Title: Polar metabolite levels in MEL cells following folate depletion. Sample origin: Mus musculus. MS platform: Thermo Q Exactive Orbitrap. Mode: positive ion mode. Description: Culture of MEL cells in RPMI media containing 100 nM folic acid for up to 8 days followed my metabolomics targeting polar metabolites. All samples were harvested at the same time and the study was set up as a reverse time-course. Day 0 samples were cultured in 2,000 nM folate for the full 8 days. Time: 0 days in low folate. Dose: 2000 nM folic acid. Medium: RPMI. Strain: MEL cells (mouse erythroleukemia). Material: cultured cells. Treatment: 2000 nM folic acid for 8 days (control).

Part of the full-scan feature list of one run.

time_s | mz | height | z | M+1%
868 | 714.976 | 1.2e5 | - | -
868 | 128.082 | 5.6e4 | - | -
871 | 779.425 | 1.0e5 | - | -
871 | 185.165 | 6.8e4 | - | -
873 | 227.175 | 6.3e4 | - | -
874 | 714.559 | 2.1e5 | - | -
877 | 103.955 | 6.4e4 | - | -
877 | 156.102 | 5.7e4 | - | -
879 | 763.401 | 9.6e4 | - | -
879 | 258.110 | 6.6e4 | - | -
880 | 182.165 | 2.1e5 | - | -
880 | 257.153 | 7.0e4 | - | -
880 | 715.060 | 5.6e4 | - | -
882 | 779.793 | 6.3e4 | - | -
882 | 198.112 | 6.1e4 | - | -
883 | 252.163 | 1.6e5 | 2 | 29
883 | 185.184 | 5.8e4 | - | -
885 | 779.701 | 7.5e4 | - | -
886 | 779.609 | 7.9e4 | - | -
886 | 148.097 | 7.0e4 | - | -
892 | 237.196 | 5.7e4 | - | -
894 | 714.894 | 7.1e4 | - | -
898 | 171.185 | 7.6e4 | - | -
898 | 158.117 | 6.4e4 | - | -
900 | 156.077 | 8.6e4 | - | -
900 | 247.093 | 8.1e4 | - | -
900 | 166.072 | 6.7e4 | - | -
901 | 714.811 | 1.4e5 | - | -
901 | 217.191 | 7.7e4 | - | -
901 | 120.102 | 6.3e4 | - | -
903 | 163.133 | 5.8e4 | - | -
929 | 257.933 | 5.9e4 | - | -
946 | 116.045 | 6.1e4 | - | -
949 | 151.096 | 8.4e4 | - | -
972 | 176.139 | 7.8e4 | - | -
972 | 270.148 | 6.0e4 | - | -
990 | 287.244 | 2.1e5 | - | -
996 | 292.141 | 1.1e5 | 2 | 19
998 | 144.138 | 1.1e5 | - | -
1016 | 285.199 | 6.2e4 | - | -
1035 | 311.945 | 6.0e4 | - | -
1070 | 233.967 | 9.5e4 | - | -
1070 | 221.017 | 5.6e4 | - | -
1073 | 346.982 | 7.1e4 | - | -
1075 | 174.001 | 9.0e4 | - | -
1078 | 256.983 | 6.0e4 | - | -
1081 | 157.133 | 1.4e5 | - | -
1082 | 198.001 | 1.4e5 | - | -
1082 | 273.960 | 1.1e5 | - | -
1082 | 119.039 | 1.1e5 | - | -
1082 | 297.960 | 7.0e4 | - | -
1084 | 143.040 | 5.9e5 | - | -
1084 | 197.017 | 2.2e5 | - | -
1084 | 351.937 | 1.2e5 | - | -
1084 | 120.023 | 7.7e4 | - | -
1084 | 145.019 | 5.9e4 | - | -
1085 | 102.013 | 7.8e4 | - | -
1087 | 155.990 | 7.5e4 | - | -
1090 | 250.994 | 6.0e4 | - | -
1100 | 374.903 | 1.4e5 | - | -
1108 | 296.926 | 1.1e5 | - | -
1108 | 181.939 | 7.3e4 | - | -
1112 | 125.071 | 1.3e5 | - | -
1116 | 362.897 | 6.1e4 | - | -
1119 | 89.107 | 2.1e5 | - | -
1119 | 129.139 | 1.6e5 | - | -
1119 | 144.065 | 9.3e4 | - | -
1120 | 147.168 | 3.0e5 | - | -
1120 | 250.051 | 8.4e4 | - | -
1126 | 140.971 | 5.8e5 | - | -
1126 | 263.146 | 1.2e5 | - | -
1127 | 136.950 | 1.2e5 | - | -
1129 | 202.921 | 4.9e5 | - | -
1129 | 162.929 | 3.3e5 | - | -
1129 | 144.927 | 2.9e5 | - | -
1129 | 180.964 | 2.9e5 | - | -
1129 | 206.943 | 2.5e5 | - | -
1129 | 250.891 | 1.5e5 | - | -
1129 | 128.904 | 1.5e5 | - | -
1129 | 168.952 | 1.0e5 | - | -
1129 | 226.904 | 6.1e4 | - | -
1130 | 268.893 | 3.2e5 | - | -
1130 | 374.857 | 2.5e5 | - | -
1130 | 162.953 | 1.5e5 | - | -
1130 | 866.760 | 1.4e5 | - | -
1130 | 112.112 | 1.2e5 | - | -
1130 | 217.104 | 7.8e4 | - | -
1130 | 272.915 | 7.5e4 | - | -
1132 | 312.907 | 2.3e5 | - | -
1132 | 166.975 | 8.3e4 | - | -
1132 | 358.881 | 7.2e4 | - | -
1133 | 484.895 | 4.7e5 | - | -
1133 | 274.890 | 1.5e5 | - | -
1133 | 531.815 | 9.9e4 | - | -
1133 | 319.894 | 7.6e4 | - | -
1133 | 274.787 | 6.2e4 | - | -
1134 | 550.869 | 1.9e5 | - | -
1134 | 414.849 | 1.6e5 | - | -
1134 | 593.330 | 1.4e5 | - | -
1134 | 87.092 | 1.3e5 | - | -
1134 | 480.821 | 1.2e5 | - | -
1134 | 360.922 | 1.1e5 | - | -
1134 | 467.842 | 8.9e4 | - | -
1134 | 352.899 | 8.0e4 | - | -
1134 | 334.865 | 7.3e4 | - | -
1134 | 294.873 | 7.2e4 | - | -
1134 | 356.855 | 6.5e4 | - | -
1134 | 485.828 | 6.2e4 | - | -
1136 | 582.272 | 3.3e5 | - | -
1136 | 308.885 | 2.8e5 | - | -
1136 | 77.642 | 1.3e5 | - | -
1136 | 70.754 | 1.3e5 | - | -
1136 | 398.840 | 1.3e5 | - | -
1136 | 292.141 | 9.1e4 | - | -
1136 | 422.870 | 6.3e4 | - | -
1136 | 400.902 | 8.5e4 | - | -
1137 | 128.960 | 6.8e5 | - | -
1137 | 212.032 | 3.0e5 | - | -
1137 | 529.356 | 2.2e5 | - | -
1137 | 666.821 | 2.1e5 | - | -
1137 | 624.830 | 1.6e5 | - | -
1137 | 292.876 | 1.5e5 | - | -
1137 | 102.974 | 1.4e5 | - | -
1137 | 329.890 | 9.8e4 | - | -
1137 | 504.849 | 9.0e4 | - | -
1138 | 300.644 | 1.3e5 | - | -
1139 | 854.792 | 1.9e5 | - | -
1139 | 359.921 | 1.9e5 | - | -
1139 | 467.357 | 1.8e5 | - | -
1139 | 699.767 | 1.7e5 | - | -
1139 | 708.811 | 1.7e5 | - | -
1139 | 750.802 | 1.4e5 | - | -
1139 | 235.013 | 1.3e5 | - | -
1139 | 440.828 | 9.1e4 | - | -
1139 | 274.758 | 8.6e4 | - | -
1139 | 332.868 | 7.2e4 | - | -
1140 | 517.864 | 5.7e5 | - | -
1140 | 781.302 | 4.5e5 | 2 | 67
1140 | 250.948 | 3.6e5 | - | -
1140 | 129.001 | 3.2e5 | - | -
1140 | 885.795 | 2.4e5 | - | -
1140 | 371.881 | 2.3e5 | - | -
1140 | 340.902 | 2.3e5 | - | -
1140 | 560.357 | 1.6e5 | - | -
1140 | 549.367 | 1.6e5 | - | -
1140 | 446.813 | 1.5e5 | - | -
1140 | 433.881 | 1.4e5 | - | -
1140 | 360.890 | 1.1e5 | - | -
1140 | 524.835 | 1.0e5 | - | -
1140 | 520.339 | 9.7e4 | - | -
1142 | 425.867 | 8.1e5 | - | -
1142 | 778.828 | 6.5e5 | - | -
1142 | 926.784 | 5.2e5 | - | -
1142 | 908.745 | 4.7e5 | - | -
1142 | 444.873 | 3.9e5 | - | -
1142 | 686.830 | 3.6e5 | - | -
1142 | 801.812 | 3.1e5 | - | -
1142 | 234.901 | 3.0e5 | - | -
1142 | 579.864 | 2.8e5 | - | -
1142 | 770.811 | 2.7e5 | - | -
1142 | 506.873 | 2.6e5 | - | -
1142 | 616.813 | 2.2e5 | - | -
1142 | 73.196 | 1.6e5 | - | -
1142 | 436.856 | 1.0e5 | - | -
1142 | 414.269 | 9.2e4 | - | -
1142 | 465.886 | 5.0e5 | - | -
1142 | 518.866 | 1.0e5 | - | -
1143 | 937.775 | 7.6e5 | 1 | 25
1143 | 234.907 | 6.7e5 | - | -
1143 | 848.719 | 6.6e5 | - | -
1143 | 939.747 | 6.5e5 | - | -
1143 | 527.886 | 5.8e5 | - | -
1143 | 128.992 | 4.3e5 | - | -
1143 | 360.878 | 3.8e5 | - | -
1143 | 970.745 | 3.6e5 | - | -
1143 | 528.887 | 3.2e5 | - | -
1143 | 594.831 | 3.0e5 | - | -
1143 | 759.320 | 2.9e5 | - | -
1143 | 542.320 | 2.8e5 | - | -
1143 | 340.864 | 2.4e5 | - | -
1143 | 509.347 | 2.2e5 | - | -
1143 | 80.084 | 1.5e5 | - | -
1143 | 418.871 | 1.3e5 | - | -
1143 | 73.195 | 1.3e5 | - | -
1143 | 442.875 | 1.2e5 | - | -
1143 | 394.365 | 1.0e5 | - | -
1143 | 274.890 | 1.9e5 | - | -
1144 | 824.765 | 7.0e5 | - | -
1144 | 488.839 | 6.2e5 | - | -
1144 | 686.330 | 5.4e5 | - | -
1144 | 128.946 | 5.1e5 | - | -
1144 | 792.293 | 4.6e5 | - | -
1144 | 475.873 | 4.4e5 | - | -
1144 | 572.819 | 3.8e5 | - | -
1144 | 466.886 | 3.4e5 | - | -
1144 | 91.742 | 3.2e5 | - | -
1144 | 801.311 | 3.0e5 | - | -
1144 | 753.745 | 3.0e5 | - | -
1144 | 741.284 | 2.6e5 | - | -
1144 | 943.689 | 2.1e5 | - | -
